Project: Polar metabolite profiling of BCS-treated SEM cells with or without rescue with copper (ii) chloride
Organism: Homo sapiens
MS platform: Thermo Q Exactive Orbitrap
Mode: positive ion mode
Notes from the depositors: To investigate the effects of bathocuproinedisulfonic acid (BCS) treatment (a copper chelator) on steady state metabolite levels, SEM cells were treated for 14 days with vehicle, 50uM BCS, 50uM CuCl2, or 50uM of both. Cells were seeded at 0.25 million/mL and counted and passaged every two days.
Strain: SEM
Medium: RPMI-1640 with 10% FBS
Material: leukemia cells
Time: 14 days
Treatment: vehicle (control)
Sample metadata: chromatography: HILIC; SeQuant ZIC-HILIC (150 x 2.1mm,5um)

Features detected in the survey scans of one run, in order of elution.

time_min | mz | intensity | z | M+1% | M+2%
8.71 | 172.170 | 8.7e4 | - | - | -
8.71 | 234.149 | 8.6e4 | - | - | -
8.71 | 213.094 | 7.4e4 | - | - | -
8.71 | 94.065 | 7.1e4 | - | - | -
8.71 | 87.092 | 6.4e4 | - | - | -
8.73 | 306.098 | 3.5e5 | - | - | -
8.73 | 184.081 | 3.1e5 | - | - | -
8.73 | 374.073 | 2.9e5 | - | - | -
8.73 | 287.058 | 1.8e5 | - | - | -
8.73 | 131.332 | 1.4e5 | - | - | -
8.73 | 536.107 | 1.3e5 | - | - | -
8.73 | 395.002 | 1.2e5 | - | - | -
8.73 | 131.118 | 9.0e4 | - | - | -
8.73 | 136.076 | 8.9e4 | - | - | -
8.73 | 174.112 | 7.7e4 | - | - | -
8.73 | 91.054 | 7.5e4 | - | - | -
8.73 | 352.320 | 5.6e4 | - | - | -
8.76 | 149.044 | 4.5e5 | - | - | -
8.76 | 101.060 | 2.8e5 | - | - | -
8.76 | 384.055 | 2.3e5 | - | - | -
8.76 | 521.119 | 1.7e5 | - | - | -
8.76 | 86.096 | 1.5e5 | - | - | -
8.76 | 132.806 | 1.5e5 | - | - | -
8.76 | 426.123 | 1.3e5 | - | - | -
8.76 | 401.212 | 1.2e5 | - | - | -
8.76 | 115.075 | 1.1e5 | - | - | -
8.76 | 112.076 | 9.7e4 | - | - | -
8.76 | 129.147 | 9.6e4 | - | - | -
8.76 | 664.453 | 9.5e4 | - | - | -
8.76 | 146.118 | 9.0e4 | - | - | -
8.76 | 111.117 | 8.6e4 | - | - | -
8.76 | 81.045 | 7.8e4 | - | - | -
8.76 | 788.609 | 7.4e4 | - | - | -
8.76 | 121.086 | 6.8e4 | - | - | -
8.78 | 136.112 | 4.0e5 | - | - | -
8.78 | 430.134 | 2.4e5 | - | - | -
8.78 | 258.136 | 2.2e5 | - | - | -
8.78 | 156.077 | 2.0e5 | - | - | -
8.78 | 393.289 | 1.8e5 | - | - | -
8.78 | 612.976 | 1.3e5 | - | - | -
8.78 | 366.031 | 1.2e5 | - | - | -
8.78 | 177.055 | 1.1e5 | - | - | -
8.78 | 566.999 | 1.1e5 | - | - | -
8.78 | 161.107 | 9.9e4 | - | - | -
8.78 | 169.122 | 9.9e4 | - | - | -
8.78 | 235.154 | 9.5e4 | - | - | -
8.78 | 421.321 | 8.3e4 | - | - | -
8.78 | 197.153 | 8.2e4 | - | - | -
8.78 | 111.055 | 7.6e4 | - | - | -
8.78 | 71.072 | 7.2e4 | - | - | -
8.78 | 293.174 | 6.0e4 | - | - | -
8.81 | 432.141 | 3.7e5 | - | - | -
8.81 | 98.984 | 3.3e5 | - | - | -
8.81 | 135.095 | 2.4e5 | - | - | -
8.81 | 260.136 | 2.2e5 | - | - | -
8.81 | 375.197 | 2.1e5 | - | - | -
8.81 | 132.081 | 2.1e5 | - | - | -
8.81 | 71.073 | 1.9e5 | - | - | -
8.81 | 281.139 | 1.5e5 | - | - | -
8.81 | 100.076 | 1.5e5 | - | - | -
8.81 | 203.062 | 1.2e5 | - | - | -
8.81 | 211.096 | 1.1e5 | - | - | -
8.81 | 400.242 | 1.0e5 | - | - | -
8.81 | 114.066 | 9.7e4 | - | - | -
8.81 | 253.179 | 9.6e4 | - | - | -
8.81 | 372.318 | 9.1e4 | - | - | -
8.81 | 293.196 | 9.1e4 | - | - | -
8.81 | 469.196 | 9.0e4 | - | - | -
8.81 | 132.051 | 8.9e4 | - | - | -
8.81 | 198.040 | 8.7e4 | - | - | -
8.81 | 230.175 | 7.1e4 | - | - | -
8.81 | 87.044 | 7.0e4 | - | - | -
8.81 | 130.123 | 7.0e4 | - | - | -
8.81 | 476.138 | 6.7e4 | - | - | -
8.83 | 256.108 | 2.1e5 | - | - | -
8.83 | 454.124 | 1.9e5 | - | - | -
8.83 | 565.996 | 1.8e5 | - | - | -
8.83 | 316.162 | 1.1e5 | - | - | -
8.83 | 461.206 | 9.1e4 | - | - | -
8.83 | 144.102 | 7.7e4 | - | - | -
8.83 | 215.094 | 5.6e4 | - | - | -
8.85 | 296.065 | 4.7e5 | - | - | -
8.85 | 251.124 | 3.8e5 | - | - | -
8.85 | 515.212 | 2.1e5 | - | - | -
8.85 | 676.056 | 2.1e5 | - | - | -
8.85 | 221.018 | 1.5e5 | - | - | -
8.85 | 170.118 | 1.2e5 | - | - | -
8.85 | 146.081 | 1.1e5 | - | - | -
8.85 | 413.020 | 9.9e4 | - | - | -
8.85 | 93.059 | 7.1e4 | - | - | -
8.85 | 103.955 | 6.9e4 | - | - | -
8.85 | 148.097 | 6.3e4 | - | - | -
8.88 | 177.160 | 4.2e5 | - | - | -
8.88 | 164.092 | 3.1e5 | - | - | -
8.88 | 86.096 | 2.3e5 | - | - | -
8.88 | 155.045 | 1.5e5 | - | - | -
8.88 | 287.075 | 1.3e5 | - | - | -
8.88 | 120.044 | 1.0e5 | - | - | -
8.88 | 158.165 | 9.8e4 | - | - | -
8.88 | 283.109 | 9.8e4 | - | - | -
8.88 | 360.075 | 9.6e4 | - | - | -
8.88 | 180.087 | 8.1e4 | - | - | -
8.88 | 261.242 | 7.5e4 | - | - | -
8.88 | 154.086 | 7.4e4 | - | - | -
8.88 | 252.159 | 7.3e4 | - | - | -
8.90 | 362.083 | 6.0e5 | - | - | -
8.90 | 284.105 | 3.3e5 | - | - | -
8.90 | 175.072 | 3.1e5 | - | - | -
8.90 | 294.109 | 2.8e5 | - | - | -
8.90 | 361.086 | 1.8e5 | - | - | -
8.90 | 141.091 | 1.3e5 | - | - | -
8.90 | 581.007 | 1.1e5 | - | - | -
8.90 | 137.096 | 1.0e5 | - | - | -
8.90 | 131.085 | 7.7e4 | - | - | -
8.90 | 279.179 | 7.5e4 | - | - | -
8.90 | 435.218 | 6.3e4 | - | - | -
8.90 | 375.089 | 5.5e4 | - | - | -
8.93 | 499.215 | 1.5e5 | - | - | -
8.93 | 414.063 | 1.3e5 | - | - | -
8.93 | 358.367 | 1.3e5 | - | - | -
8.93 | 688.106 | 1.1e5 | - | - | -
8.93 | 361.049 | 1.0e5 | - | - | -
8.93 | 357.078 | 9.9e4 | - | - | -
8.93 | 365.205 | 7.3e4 | - | - | -
8.95 | 440.060 | 8.7e4 | - | - | -
8.95 | 173.165 | 7.0e4 | - | - | -
8.95 | 153.127 | 6.5e4 | - | - | -
8.98 | 194.052 | 1.8e5 | - | - | -
8.98 | 381.145 | 1.3e5 | - | - | -
8.98 | 182.052 | 1.0e5 | - | - | -
8.98 | 543.976 | 9.7e4 | - | - | -
8.98 | 236.076 | 9.7e4 | - | - | -
8.98 | 278.086 | 8.4e4 | - | - | -
8.98 | 339.025 | 6.5e4 | - | - | -
8.98 | 286.248 | 5.4e4 | - | - | -
9.00 | 228.111 | 7.1e5 | - | - | -
9.00 | 523.047 | 5.5e5 | - | - | -
9.00 | 773.069 | 5.0e5 | - | - | -
9.00 | 339.106 | 4.9e5 | - | - | -
9.00 | 173.056 | 3.8e5 | - | - | -
9.00 | 405.208 | 3.0e5 | - | - | -
9.00 | 345.075 | 3.0e5 | - | - | -
9.00 | 501.065 | 2.8e5 | 1 | 23 | -
9.00 | 72.081 | 2.0e5 | - | - | -
9.00 | 143.048 | 1.9e5 | - | - | -
9.00 | 108.011 | 1.8e5 | - | - | -
9.00 | 775.066 | 1.6e5 | - | - | -
9.00 | 376.049 | 1.5e5 | - | - | -
9.00 | 326.011 | 1.5e5 | - | - | -
9.00 | 539.021 | 1.3e5 | - | - | -
9.00 | 484.105 | 1.0e5 | - | - | -
9.00 | 294.999 | 6.2e4 | - | - | -
9.03 | 398.031 | 5.5e5 | - | - | -
9.03 | 312.092 | 2.9e5 | - | - | -
9.03 | 167.048 | 2.6e5 | - | - | -
9.03 | 420.013 | 1.9e5 | - | - | -
9.03 | 273.018 | 1.6e5 | - | - | -
9.03 | 268.102 | 7.1e4 | - | - | -
9.05 | 192.039 | 2.3e5 | - | - | -
9.05 | 127.021 | 2.1e5 | - | - | -
9.05 | 164.067 | 1.3e5 | - | - | -
9.05 | 135.080 | 6.1e4 | - | - | -
9.08 | 95.102 | 1.4e5 | - | - | -
9.08 | 127.112 | 1.0e5 | - | - | -
9.08 | 116.143 | 9.8e4 | - | - | -
9.08 | 270.115 | 8.9e4 | - | - | -
9.08 | 295.210 | 8.6e4 | - | - | -
9.08 | 374.128 | 8.2e4 | - | - | -
9.10 | 147.067 | 3.4e5 | - | - | -
9.10 | 518.256 | 1.3e5 | - | - | -
9.10 | 809.517 | 1.1e5 | - | - | -
9.10 | 287.221 | 1.1e5 | - | - | -
9.10 | 247.088 | 1.1e5 | - | - | -
9.10 | 185.117 | 9.9e4 | - | - | -
9.10 | 136.105 | 7.7e4 | - | - | -
9.10 | 372.317 | 6.9e4 | - | - | -
9.13 | 205.129 | 5.7e5 | - | - | -
9.13 | 316.125 | 3.9e5 | - | - | -
9.13 | 225.053 | 3.9e5 | - | - | -
9.13 | 316.053 | 2.5e5 | - | - | -
9.13 | 129.333 | 2.4e5 | - | - | -
9.13 | 172.152 | 2.2e5 | - | - | -
9.13 | 147.946 | 2.1e5 | - | - | -
9.13 | 210.072 | 1.5e5 | - | - | -
9.13 | 233.174 | 1.2e5 | - | - | -
9.13 | 294.116 | 1.1e5 | - | - | -
9.13 | 235.153 | 1.1e5 | - | - | -
9.13 | 102.091 | 1.0e5 | - | - | -
9.13 | 198.149 | 9.2e4 | - | - | -
9.13 | 186.124 | 9.1e4 | - | - | -
9.13 | 192.138 | 9.1e4 | - | - | -
9.13 | 149.020 | 6.7e4 | - | - | -
9.13 | 108.081 | 5.9e4 | - | - | -
9.15 | 185.032 | 6.1e5 | - | - | -
9.15 | 102.055 | 4.9e5 | - | - | -
9.15 | 152.032 | 4.5e5 | - | - | -
9.15 | 130.773 | 2.4e5 | - | - | -
9.15 | 85.052 | 2.2e5 | - | - | -
9.15 | 146.214 | 2.2e5 | - | - | -
9.15 | 461.357 | 2.1e5 | - | - | -
9.15 | 315.114 | 1.8e5 | - | - | -
9.15 | 73.789 | 1.5e5 | - | - | -
9.15 | 139.018 | 1.3e5 | - | - | -
9.15 | 142.086 | 1.2e5 | - | - | -
9.15 | 75.031 | 1.0e5 | - | - | -
9.15 | 235.169 | 1.0e5 | - | - | -
9.15 | 159.113 | 1.0e5 | - | - | -
9.15 | 279.179 | 8.3e4 | - | - | -
9.15 | 428.382 | 8.2e4 | - | - | -
9.15 | 121.101 | 7.4e4 | - | - | -
9.18 | 191.040 | 6.7e5 | - | - | -
9.18 | 358.163 | 3.5e5 | - | - | -
9.18 | 315.127 | 2.0e5 | - | - | -
9.18 | 154.044 | 1.8e5 | - | - | -
9.18 | 252.997 | 1.5e5 | - | - | -
9.18 | 176.092 | 1.5e5 | - | - | -
9.18 | 377.201 | 1.4e5 | - | - | -
9.18 | 438.219 | 1.1e5 | - | - | -
9.18 | 388.341 | 1.0e5 | - | - | -
9.18 | 215.074 | 9.8e4 | - | - | -
9.18 | 175.123 | 9.4e4 | - | - | -
9.18 | 172.169 | 8.9e4 | - | - | -
9.18 | 330.008 | 8.9e4 | - | - | -
9.18 | 352.320 | 8.7e4 | - | - | -
9.18 | 139.050 | 7.6e4 | - | - | -
9.20 | 332.561 | 4.6e5 | 2 | 40 | -
9.20 | 207.014 | 1.3e5 | - | - | -
9.20 | 112.039 | 1.2e5 | - | - | -
9.20 | 214.180 | 1.2e5 | - | - | -
9.20 | 116.107 | 9.3e4 | - | - | -
9.20 | 187.096 | 6.7e4 | - | - | -
9.23 | 686.091 | 6.6e5 | 1 | 31 | -
9.23 | 136.062 | 4.2e5 | - | - | -
9.23 | 73.790 | 2.7e5 | - | - | -
9.23 | 220.081 | 2.2e5 | - | - | -
9.23 | 377.165 | 1.5e5 | - | - | -
9.23 | 542.069 | 1.3e5 | - | - | -
9.23 | 724.078 | 1.3e5 | - | - | -
9.23 | 169.133 | 9.1e4 | - | - | -
9.23 | 161.107 | 8.1e4 | - | - | -
9.23 | 147.124 | 8.0e4 | - | - | -
9.23 | 204.123 | 7.8e4 | - | - | -
9.23 | 130.089 | 7.7e4 | - | - | -
9.23 | 188.092 | 7.7e4 | - | - | -
9.23 | 156.138 | 6.2e4 | - | - | -
9.25 | 123.055 | 5.1e5 | - | - | -
9.25 | 347.057 | 2.4e5 | - | - | -
9.25 | 152.128 | 1.3e5 | - | - | -
9.25 | 702.065 | 1.1e5 | - | - | -
9.25 | 173.092 | 9.0e4 | - | - | -
9.25 | 217.107 | 7.6e4 | - | - | -
9.25 | 250.988 | 7.4e4 | - | - | -
9.28 | 190.119 | 2.4e5 | - | - | -
9.28 | 235.634 | 1.6e5 | - | - | -
9.28 | 117.091 | 1.4e5 | - | - | -
9.28 | 133.055 | 1.4e5 | - | - | -
9.28 | 283.078 | 1.1e5 | - | - | -
9.28 | 247.226 | 7.0e4 | - | - | -
9.28 | 189.123 | 5.8e4 | - | - | -
9.28 | 758.212 | 5.7e4 | - | - | -
9.28 | 363.031 | 5.5e4 | - | - | -
9.30 | 249.108 | 1.6e5 | - | - | -
9.30 | 389.176 | 1.5e5 | - | - | -
9.30 | 457.129 | 1.1e5 | - | - | -
9.30 | 259.092 | 7.9e4 | - | - | -
9.30 | 111.055 | 7.4e4 | - | - | -
9.30 | 277.102 | 6.7e4 | - | - | -
9.30 | 138.016 | 6.5e4 | - | - | -
9.30 | 277.053 | 6.3e4 | - | - | -
9.30 | 355.003 | 5.7e4 | - | - | -
9.33 | 134.058 | 2.3e5 | - | - | -
9.33 | 287.083 | 2.1e5 | - | - | -
9.33 | 285.069 | 2.0e5 | - | - | -
9.33 | 449.336 | 1.7e5 | - | - | -
9.33 | 303.060 | 1.1e5 | - | - | -
9.33 | 309.065 | 1.1e5 | - | - | -
9.33 | 433.093 | 9.5e4 | - | - | -
9.33 | 198.149 | 9.5e4 | - | - | -
9.33 | 173.117 | 7.5e4 | - | - | -
9.33 | 181.122 | 7.3e4 | - | - | -
9.33 | 338.034 | 7.2e4 | - | - | -
9.33 | 196.057 | 6.8e4 | - | - | -
9.33 | 194.102 | 6.7e4 | - | - | -
9.35 | 171.017 | 3.8e5 | - | - | -
9.35 | 721.502 | 3.4e5 | - | - | -
9.35 | 163.133 | 2.2e5 | - | - | -
9.35 | 74.023 | 2.1e5 | - | - | -
9.35 | 211.038 | 2.0e5 | - | - | -
9.35 | 272.172 | 1.7e5 | - | - | -
9.35 | 192.998 | 1.3e5 | - | - | -
9.35 | 157.061 | 9.8e4 | - | - | -
9.35 | 321.078 | 8.8e4 | - | - | -
9.35 | 287.096 | 8.4e4 | - | - | -
9.35 | 173.165 | 8.1e4 | - | - | -
9.35 | 233.020 | 7.1e4 | - | - | -
9.35 | 158.081 | 6.5e4 | - | - | -
9.35 | 185.153 | 5.5e4 | - | - | -
9.38 | 164.055 | 2.1e5 | - | - | -
9.38 | 473.118 | 1.6e5 | - | - | -
9.38 | 191.066 | 1.2e5 | - | - | -
9.38 | 367.092 | 1.1e5 | - | - | -
9.38 | 254.087 | 1.0e5 | - | - | -
9.38 | 302.243 | 7.5e4 | - | - | -
9.38 | 396.197 | 6.5e4 | - | - | -
9.38 | 461.206 | 6.2e4 | - | - | -
9.38 | 179.128 | 5.7e4 | - | - | -
9.38 | 200.128 | 5.5e4 | - | - | -
9.40 | 361.170 | 1.9e5 | - | - | -
9.40 | 263.073 | 1.4e5 | - | - | -
9.40 | 259.042 | 8.9e4 | - | - | -
9.40 | 319.063 | 7.8e4 | - | - | -
9.40 | 247.044 | 7.2e4 | - | - | -
9.40 | 195.088 | 6.6e4 | - | - | -
9.43 | 86.060 | 6.3e5 | - | - | -
9.43 | 212.053 | 4.3e5 | - | - | -
9.43 | 172.060 | 2.6e5 | - | - | -
9.43 | 233.076 | 1.7e5 | - | - | -
9.43 | 358.071 | 1.0e5 | - | - | -
9.43 | 169.122 | 8.2e4 | - | - | -
9.43 | 199.071 | 8.2e4 | - | - | -
9.43 | 255.058 | 7.2e4 | - | - | -
9.45 | 87.044 | 6.4e5 | - | - | -
9.45 | 304.113 | 1.1e5 | - | - | -
9.45 | 144.066 | 1.0e5 | - | - | -
9.45 | 208.081 | 1.0e5 | - | - | -
9.45 | 345.125 | 6.3e4 | - | - | -
9.45 | 544.174 | 6.3e4 | - | - | -
9.45 | 159.157 | 6.0e4 | - | - | -
9.45 | 276.155 | 5.7e4 | - | - | -
9.48 | 101.060 | 4.4e5 | - | - | -
9.48 | 441.269 | 9.1e4 | - | - | -
9.48 | 323.144 | 6.9e4 | - | - | -
9.50 | 100.076 | 2.2e5 | - | - | -
9.50 | 559.020 | 1.3e5 | - | - | -
9.50 | 506.256 | 8.9e4 | - | - | -
9.52 | 130.054 | 7.1e5 | - | - | -
9.52 | 537.042 | 6.2e5 | - | - | -
9.52 | 265.111 | 6.1e5 | 1 | 15 | -
9.52 | 267.097 | 5.3e5 | 1 | 26 | -
9.52 | 227.114 | 4.2e5 | - | - | -
9.52 | 229.082 | 3.9e5 | - | - | -
9.52 | 120.044 | 3.7e5 | - | - | -
9.52 | 371.041 | 2.8e5 | - | - | -
9.52 | 666.129 | 2.1e5 | - | - | -
9.52 | 370.002 | 1.6e5 | - | - | -
9.52 | 210.097 | 1.4e5 | - | - | -
9.52 | 129.333 | 1.2e5 | - | - | -
9.55 | 226.038 | 7.0e5 | - | - | -
9.55 | 295.112 | 5.4e5 | - | - | -
9.55 | 131.047 | 4.6e5 | - | - | -
9.55 | 89.055 | 3.2e5 | - | - | -
9.55 | 339.063 | 3.0e5 | - | - | -
9.55 | 186.016 | 2.9e5 | - | - | -
9.55 | 147.189 | 2.9e5 | - | - | -
9.55 | 148.939 | 2.8e5 | - | - | -
9.55 | 83.060 | 2.5e5 | - | - | -
9.55 | 365.104 | 2.4e5 | - | - | -
9.55 | 480.112 | 2.3e5 | - | - | -
9.55 | 495.074 | 2.2e5 | - | - | -
9.55 | 335.081 | 2.1e5 | - | - | -
9.55 | 150.076 | 2.0e5 | - | - | -
9.55 | 164.143 | 2.0e5 | - | - | -
9.55 | 237.169 | 1.8e5 | - | - | -
9.55 | 361.058 | 1.4e5 | - | - | -
9.55 | 207.998 | 1.2e5 | - | - | -
9.55 | 539.038 | 1.1e5 | - | - | -
9.57 | 333.060 | 4.2e5 | - | - | -
9.57 | 146.165 | 3.9e5 | - | - | -
9.57 | 153.071 | 3.4e5 | - | - | -
9.57 | 152.032 | 2.3e5 | - | - | -
9.57 | 194.085 | 1.9e5 | - | - | -
9.57 | 339.076 | 1.9e5 | - | - | -
9.57 | 107.065 | 1.9e5 | - | - | -
9.57 | 536.165 | 1.9e5 | - | - | -
9.57 | 477.063 | 1.7e5 | - | - | -
9.57 | 80.049 | 1.6e5 | - | - | -
9.57 | 213.094 | 1.4e5 | - | - | -
9.57 | 112.076 | 1.4e5 | - | - | -
9.57 | 144.048 | 1.2e5 | - | - | -
9.57 | 125.096 | 1.2e5 | - | - | -
9.57 | 158.117 | 1.1e5 | - | - | -
9.57 | 245.113 | 1.1e5 | - | - | -
9.57 | 400.242 | 9.4e4 | - | - | -
9.57 | 234.149 | 9.3e4 | - | - | -
9.57 | 121.086 | 7.7e4 | - | - | -
9.60 | 85.028 | 4.2e5 | - | - | -
9.60 | 90.091 | 3.5e5 | - | - | -
9.60 | 79.043 | 2.9e5 | - | - | -
9.60 | 124.087 | 2.1e5 | - | - | -
9.60 | 359.147 | 2.0e5 | - | - | -
9.60 | 100.039 | 1.5e5 | - | - | -
9.60 | 490.176 | 1.3e5 | - | - | -
9.62 | 250.051 | 2.2e5 | - | - | -
9.62 | 86.096 | 2.0e5 | - | - | -
9.62 | 112.087 | 1.7e5 | - | - | -
9.62 | 89.060 | 1.5e5 | - | - | -
9.62 | 333.176 | 1.3e5 | - | - | -
9.65 | 399.127 | 6.7e5 | - | - | -
9.65 | 284.032 | 6.2e5 | - | - | -
9.65 | 353.107 | 4.8e5 | - | - | -
